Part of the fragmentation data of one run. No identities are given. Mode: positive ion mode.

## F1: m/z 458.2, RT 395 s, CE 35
strong (>30%): 325.1
medium (5-30%): 411.1 436.8 410.0 244.3 271.0 354.1 338.2 376.0 440.3 278.1 295.8 340.4 414.1 323.0
weak (<5%): 442.1

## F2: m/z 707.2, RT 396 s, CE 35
strong (>30%): 365.1

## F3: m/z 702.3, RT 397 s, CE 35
strong (>30%): 587.0 522.2 541.0 361.0 324.8
medium (5-30%): 538.7 441.2 420.1 431.4 681.0 434.8 635.0 359.9 358.9 555.2 342.6 655.1 286.4

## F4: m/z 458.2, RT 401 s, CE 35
strong (>30%): 295.8 422.1 440.0 133.0 324.6 409.0 134.1
medium (5-30%): 257.3 310.3 325.2 252.4 441.3 293.2 344.2 411.2 278.0

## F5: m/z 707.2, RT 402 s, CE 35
strong (>30%): 365.1

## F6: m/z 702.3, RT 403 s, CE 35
strong (>30%): 342.8 359.9 541.3 521.7
medium (5-30%): 526.5 379.2 375.6 510.0 509.3 324.9 284.4 238.1 636.7 347.8 617.4 344.9 360.8 522.8

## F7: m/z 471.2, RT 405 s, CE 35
strong (>30%): 343.2 297.2 307.2 425.1 237.1
medium (5-30%): 367.1 374.0 233.3 308.5 298.1 326.7 442.1 451.9 452.8 405.1 421.1 147.8 193.0

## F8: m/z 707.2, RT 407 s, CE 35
strong (>30%): 365.2
weak (<5%): 534.3

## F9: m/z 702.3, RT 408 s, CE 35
strong (>30%): 509.2 379.3 531.3 347.1 530.1
medium (5-30%): 545.0 541.3 365.2 538.9 324.7 468.2 684.3 685.0
weak (<5%): 359.1 359.9 599.3 419.8 623.1

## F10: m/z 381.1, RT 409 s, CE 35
strong (>30%): 312.0
medium (5-30%): 312.9 314.0

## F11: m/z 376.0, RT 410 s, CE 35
strong (>30%): 307.9
medium (5-30%): 308.9

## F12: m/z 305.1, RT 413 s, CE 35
strong (>30%): 143.0
medium (5-30%): 144.0 125.1

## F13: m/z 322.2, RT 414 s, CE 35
strong (>30%): 160.2 142.2
medium (5-30%): 276.1 96.1 161.2 114.2

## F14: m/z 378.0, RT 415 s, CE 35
strong (>30%): 310.0
medium (5-30%): 309.2 143.1 311.0 235.3 308.0

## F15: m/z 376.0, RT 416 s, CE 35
strong (>30%): 308.0
medium (5-30%): 309.0

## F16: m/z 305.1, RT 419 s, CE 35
strong (>30%): 143.1
medium (5-30%): 125.1 144.1

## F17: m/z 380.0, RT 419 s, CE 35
strong (>30%): 311.9 310.9
medium (5-30%): 313.0 309.9

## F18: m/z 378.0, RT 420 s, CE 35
strong (>30%): 309.9
medium (5-30%): 309.1 311.0 307.9
weak (<5%): 143.0

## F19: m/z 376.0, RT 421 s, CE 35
strong (>30%): 308.0
medium (5-30%): 308.9

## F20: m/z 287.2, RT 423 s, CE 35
strong (>30%): 144.1
medium (5-30%): 145.2 269.2

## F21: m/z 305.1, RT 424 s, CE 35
strong (>30%): 143.1
medium (5-30%): 125.0 144.1

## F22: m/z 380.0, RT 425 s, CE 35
strong (>30%): 312.0 311.1
medium (5-30%): 310.0 313.0

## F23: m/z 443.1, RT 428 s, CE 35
strong (>30%): 233.1
medium (5-30%): 407.1

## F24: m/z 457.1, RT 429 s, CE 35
strong (>30%): 233.1
medium (5-30%): 247.0 439.2 246.1
weak (<5%): 421.0

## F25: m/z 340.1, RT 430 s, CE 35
strong (>30%): 322.0 174.9 189.0
medium (5-30%): 304.8 286.9 322.9 304.0 157.1 171.0

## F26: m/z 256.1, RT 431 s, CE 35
strong (>30%): 124.0 123.1
medium (5-30%): 125.1

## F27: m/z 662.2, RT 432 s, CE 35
strong (>30%): 478.9 305.0 511.1 287.0 340.0 323.0
medium (5-30%): 451.0 608.8 269.0 432.8 450.3 496.7 258.9 626.8 644.1 415.0 590.7 322.3

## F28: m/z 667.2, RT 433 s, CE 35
strong (>30%): 345.1
medium (5-30%): 344.2
weak (<5%): 327.1

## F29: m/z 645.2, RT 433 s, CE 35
strong (>30%): 483.2 365.2 322.2 627.4
medium (5-30%): 626.3 286.6 541.1 321.2 625.3 540.2 484.2 301.3 396.2 443.4 511.0 461.0 323.1 320.5

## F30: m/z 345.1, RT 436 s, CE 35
strong (>30%): 327.1 229.0
medium (5-30%): 214.2 328.1 182.2
weak (<5%): 211.1

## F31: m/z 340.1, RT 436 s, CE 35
strong (>30%): 322.0 175.0 188.9
medium (5-30%): 286.9 304.8 322.9 304.1 170.9 157.0

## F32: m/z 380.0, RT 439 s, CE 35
strong (>30%): 312.0 311.0
medium (5-30%): 219.1 310.0 313.0

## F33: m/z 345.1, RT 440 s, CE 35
strong (>30%): 327.0 229.1
medium (5-30%): 214.1 328.1 182.1

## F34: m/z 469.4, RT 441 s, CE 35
strong (>30%): 307.1 353.1 450.0 451.0 307.8
medium (5-30%): 452.1 235.3 393.3 432.0 424.2 427.7 394.3 371.1 449.0 245.3 422.9 308.7 395.2

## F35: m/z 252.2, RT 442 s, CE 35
strong (>30%): 207.1
medium (5-30%): 208.1 232.8

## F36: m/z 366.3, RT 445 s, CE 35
strong (>30%): 249.0
weak (<5%): 250.0 203.2

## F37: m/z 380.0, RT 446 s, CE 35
strong (>30%): 312.0 310.9 219.1
medium (5-30%): 310.0 313.0

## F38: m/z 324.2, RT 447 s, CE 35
strong (>30%): 207.1 268.1 118.1
medium (5-30%): 279.0 260.9 305.0 269.2 263.1 233.0 256.1 208.0 277.0
weak (<5%): 286.9

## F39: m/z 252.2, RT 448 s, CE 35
strong (>30%): 207.1
medium (5-30%): 208.1 154.2

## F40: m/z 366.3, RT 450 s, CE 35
strong (>30%): 249.0
medium (5-30%): 249.9
weak (<5%): 347.0 203.1

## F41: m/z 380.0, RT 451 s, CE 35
strong (>30%): 312.0 219.1 311.0
medium (5-30%): 309.9 313.0 202.1
weak (<5%): 336.0 363.1

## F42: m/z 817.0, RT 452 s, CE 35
strong (>30%): 440.0 437.9 442.0
medium (5-30%): 346.0 441.0 439.1 534.0 457.5 344.0 618.8 532.0 242.1
weak (<5%): 535.9 244.0 348.1 455.4

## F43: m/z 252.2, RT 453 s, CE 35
strong (>30%): 207.1
medium (5-30%): 208.2 183.3
weak (<5%): 175.1

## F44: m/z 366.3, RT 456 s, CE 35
strong (>30%): 249.0
medium (5-30%): 347.0 203.1 250.1
weak (<5%): 185.2

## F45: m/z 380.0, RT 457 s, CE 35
strong (>30%): 311.9 311.0 219.1
medium (5-30%): 310.0 313.0
weak (<5%): 335.9 202.1 363.1

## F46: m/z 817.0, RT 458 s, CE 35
strong (>30%): 440.0 438.0 441.9
medium (5-30%): 441.0 533.9 346.0 343.9 439.2 619.1 536.0 457.6 242.1 348.1
weak (<5%): 459.7 532.0

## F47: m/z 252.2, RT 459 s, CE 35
strong (>30%): 207.1
medium (5-30%): 208.1 154.3
weak (<5%): 184.1

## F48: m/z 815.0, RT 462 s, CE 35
strong (>30%): 437.9 440.0
medium (5-30%): 442.0 343.8 346.1 439.0 534.0 532.0 242.1 457.3 455.5 441.0 617.1
weak (<5%): 618.0

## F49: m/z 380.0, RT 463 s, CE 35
strong (>30%): 311.9 311.0 219.1
medium (5-30%): 310.0 312.9

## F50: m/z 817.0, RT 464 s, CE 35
strong (>30%): 440.0 438.0 441.9
medium (5-30%): 441.0 534.0 439.1 346.0 457.7 344.0 242.2 619.0 536.1 348.0
weak (<5%): 532.1 244.1 455.5 444.1

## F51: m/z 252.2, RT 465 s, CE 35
strong (>30%): 207.1
medium (5-30%): 208.1 154.4

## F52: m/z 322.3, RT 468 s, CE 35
strong (>30%): 278.0 304.8
medium (5-30%): 260.9 276.9 233.0 201.1 278.9 286.9 303.0
weak (<5%): 260.1

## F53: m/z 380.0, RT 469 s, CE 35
strong (>30%): 312.0 311.0
medium (5-30%): 219.1 310.0 313.0

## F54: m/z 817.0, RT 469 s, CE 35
strong (>30%): 440.0 437.9 442.0
medium (5-30%): 441.1 346.0 457.5 439.0 533.9 344.1 242.1 532.0 348.0 619.0 455.6 536.0

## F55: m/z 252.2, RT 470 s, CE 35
strong (>30%): 207.1
medium (5-30%): 208.1

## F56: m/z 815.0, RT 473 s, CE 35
strong (>30%): 437.9 440.0
medium (5-30%): 438.9 346.0 534.0 442.1 343.9 457.5 441.0 455.5 531.9 242.1
weak (<5%): 619.2 244.0 533.0 342.1

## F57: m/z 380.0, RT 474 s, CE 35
strong (>30%): 311.9 311.0
medium (5-30%): 219.1 310.0 313.0

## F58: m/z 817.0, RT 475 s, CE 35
strong (>30%): 440.0 437.9 441.9
medium (5-30%): 534.0 441.0 439.2 346.0 343.9 242.2 348.0 457.6 532.0 536.0 455.5
weak (<5%): 619.1

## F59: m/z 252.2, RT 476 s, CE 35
strong (>30%): 207.1
medium (5-30%): 208.2

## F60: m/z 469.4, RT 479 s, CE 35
strong (>30%): 432.0 434.0 335.0
medium (5-30%): 451.0 365.0 432.9 297.0 449.9 425.1 427.0 428.8 451.9 336.0 401.0 371.0 334.1 235.3 364.0

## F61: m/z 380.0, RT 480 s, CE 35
strong (>30%): 311.9 310.9
medium (5-30%): 219.0 313.0 309.9

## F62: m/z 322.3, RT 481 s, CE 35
strong (>30%): 278.0
medium (5-30%): 260.9 277.0 305.0 201.2 279.0 233.0 304.4 286.9 303.1 249.1
weak (<5%): 281.1 263.1 217.0 280.1

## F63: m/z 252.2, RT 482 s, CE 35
strong (>30%): 207.1
medium (5-30%): 208.1

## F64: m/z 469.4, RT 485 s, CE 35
strong (>30%): 432.0 434.0 335.0
medium (5-30%): 365.0 428.9 451.0 235.2 433.2 450.1 452.0 297.1 371.1 449.0 236.9 366.0 426.9 334.1 423.9

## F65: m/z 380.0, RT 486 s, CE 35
strong (>30%): 311.9 310.9
medium (5-30%): 309.9 219.1 312.9

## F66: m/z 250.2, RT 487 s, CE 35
strong (>30%): 173.0 115.0
medium (5-30%): 174.0 117.1 175.0 101.0 231.0
weak (<5%): 154.1

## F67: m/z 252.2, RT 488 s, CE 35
strong (>30%): 207.0
medium (5-30%): 208.1 209.9

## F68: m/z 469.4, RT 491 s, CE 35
strong (>30%): 432.0 434.0
medium (5-30%): 335.0 364.9 433.2 451.0 428.7 235.2 365.9 297.2 451.9 424.9 450.1 371.3 402.4 448.9 353.2 426.9

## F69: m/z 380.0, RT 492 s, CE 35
strong (>30%): 311.9 311.0
medium (5-30%): 309.9 219.1 313.1

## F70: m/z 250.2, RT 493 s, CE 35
strong (>30%): 173.0
medium (5-30%): 115.0 174.1 117.1 175.1
weak (<5%): 230.9 101.0

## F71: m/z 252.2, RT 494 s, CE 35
strong (>30%): 207.1
medium (5-30%): 208.1 209.9

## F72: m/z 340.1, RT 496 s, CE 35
strong (>30%): 322.0 175.0
medium (5-30%): 188.9 304.8 286.9 323.0 157.0 171.0 304.0

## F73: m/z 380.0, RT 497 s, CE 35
strong (>30%): 311.9 311.0
medium (5-30%): 309.9 219.1 312.9

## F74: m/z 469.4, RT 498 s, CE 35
strong (>30%): 431.9 434.0
medium (5-30%): 335.1 365.0 451.1 433.0 425.2 428.9 235.1 297.1 426.7 307.0 450.2 427.9 448.8 365.9 423.9 451.9

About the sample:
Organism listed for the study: Lotus japonicus
Acquired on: LTQ-FT (Thermo Fisher Scientific)
Sample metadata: ecotype: MG-20; tissue: stem; organism: Lotus japonicus
Study: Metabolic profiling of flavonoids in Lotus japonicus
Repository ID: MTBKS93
